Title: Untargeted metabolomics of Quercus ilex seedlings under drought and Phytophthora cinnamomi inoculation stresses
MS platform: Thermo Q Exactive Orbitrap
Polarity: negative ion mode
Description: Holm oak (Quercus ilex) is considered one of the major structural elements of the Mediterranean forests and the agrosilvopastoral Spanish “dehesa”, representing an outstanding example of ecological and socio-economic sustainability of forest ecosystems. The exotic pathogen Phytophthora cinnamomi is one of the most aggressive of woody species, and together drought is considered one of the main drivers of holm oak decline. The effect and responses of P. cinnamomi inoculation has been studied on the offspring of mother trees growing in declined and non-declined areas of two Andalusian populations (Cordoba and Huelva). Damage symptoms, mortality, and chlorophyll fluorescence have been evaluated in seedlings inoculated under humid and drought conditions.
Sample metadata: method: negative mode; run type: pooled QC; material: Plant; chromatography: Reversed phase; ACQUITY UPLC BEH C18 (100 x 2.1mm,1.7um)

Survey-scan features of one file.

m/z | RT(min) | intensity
545.070 | 6.26 | 1.7e6
449.166 | 6.26 | 1.2e6
629.245 | 6.26 | 1.0e6
499.182 | 6.26 | 8.6e5
495.130 | 6.26 | 8.1e5
515.080 | 6.27 | 3.1e6
533.187 | 6.27 | 2.4e6
637.190 | 6.27 | 1.2e6
575.191 | 6.27 | 8.8e5
405.177 | 6.27 | 8.2e5
613.120 | 6.27 | 5.0e6
653.206 | 6.27 | 3.7e6
607.201 | 6.27 | 2.8e6
485.128 | 6.27 | 2.5e6
561.217 | 6.27 | 1.4e6
371.134 | 6.27 | 8.1e5
561.086 | 6.28 | 2.1e6
857.302 | 6.28 | 1.3e6
529.228 | 6.28 | 9.6e5
547.239 | 6.28 | 6.5e6
615.264 | 6.28 | 8.1e5
599.212 | 6.28 | 7.7e5
191.035 | 6.29 | 2.8e6
615.227 | 6.29 | 2.8e6
625.120 | 6.29 | 1.1e6
501.234 | 6.29 | 8.2e5
583.109 | 6.29 | 5.7e6
503.141 | 6.29 | 4.6e6
533.223 | 6.29 | 1.1e6
697.102 | 6.29 | 9.3e5
597.182 | 6.30 | 3.8e6
665.170 | 6.30 | 2.0e6
605.242 | 6.30 | 1.9e6
145.087 | 6.30 | 2.0e6
387.091 | 6.30 | 1.4e6
463.181 | 6.30 | 9.6e5
635.232 | 6.30 | 9.3e5
519.187 | 6.31 | 2.9e6
211.097 | 6.31 | 8.4e5
347.171 | 6.31 | 3.9e6
565.250 | 6.31 | 9.0e5
461.164 | 6.31 | 8.5e5
459.130 | 6.32 | 1.8e6
573.122 | 6.32 | 1.3e6
775.281 | 6.32 | 9.0e5
591.097 | 6.33 | 4.8e6
434.211 | 6.33 | 1.6e6
645.276 | 6.33 | 9.9e5
509.166 | 6.33 | 9.0e5
609.055 | 6.33 | 7.9e5
555.208 | 6.33 | 6.4e6
501.196 | 6.33 | 3.0e6
545.091 | 6.33 | 3.0e6
575.080 | 6.33 | 1.1e6
621.107 | 6.33 | 1.1e6
433.169 | 6.33 | 8.8e5
365.181 | 6.34 | 1.6e6
955.215 | 6.34 | 9.7e5
512.203 | 6.34 | 1.2e6
431.156 | 6.34 | 1.1e6
575.270 | 6.34 | 1.0e6
439.291 | 6.34 | 1.0e6
575.102 | 6.34 | 9.1e5
429.176 | 6.35 | 3.8e6
461.203 | 6.35 | 2.6e6
449.203 | 6.35 | 2.3e6
491.083 | 6.35 | 1.2e6
417.083 | 6.35 | 3.5e6
555.224 | 6.35 | 2.6e6
563.234 | 6.35 | 2.0e6
287.150 | 6.35 | 1.5e6
206.943 | 6.35 | 1.4e6
611.234 | 6.35 | 7.9e5
204.946 | 6.36 | 2.2e6
517.228 | 6.36 | 1.3e6
343.139 | 6.36 | 1.1e6
487.161 | 6.36 | 1.0e6
685.233 | 6.36 | 9.4e5
787.173 | 6.37 | 4.3e6
557.239 | 6.37 | 4.0e6
617.245 | 6.37 | 3.6e6
745.271 | 6.37 | 1.1e6
263.129 | 6.37 | 8.4e5
505.172 | 6.37 | 7.8e5
509.185 | 6.38 | 1.4e6
585.217 | 6.38 | 1.2e6
423.296 | 6.38 | 9.3e5
441.198 | 6.38 | 3.5e6
361.150 | 6.38 | 1.2e6
481.208 | 6.38 | 9.5e5
527.213 | 6.38 | 8.9e5
533.127 | 6.38 | 8.3e5
417.213 | 6.39 | 8.6e6
485.201 | 6.39 | 4.2e6
249.080 | 6.39 | 3.8e6
467.169 | 6.39 | 1.6e6
419.135 | 6.39 | 1.4e6
535.182 | 6.39 | 8.2e5
130.944 | 6.39 | 6.5e6
551.271 | 6.39 | 1.8e6
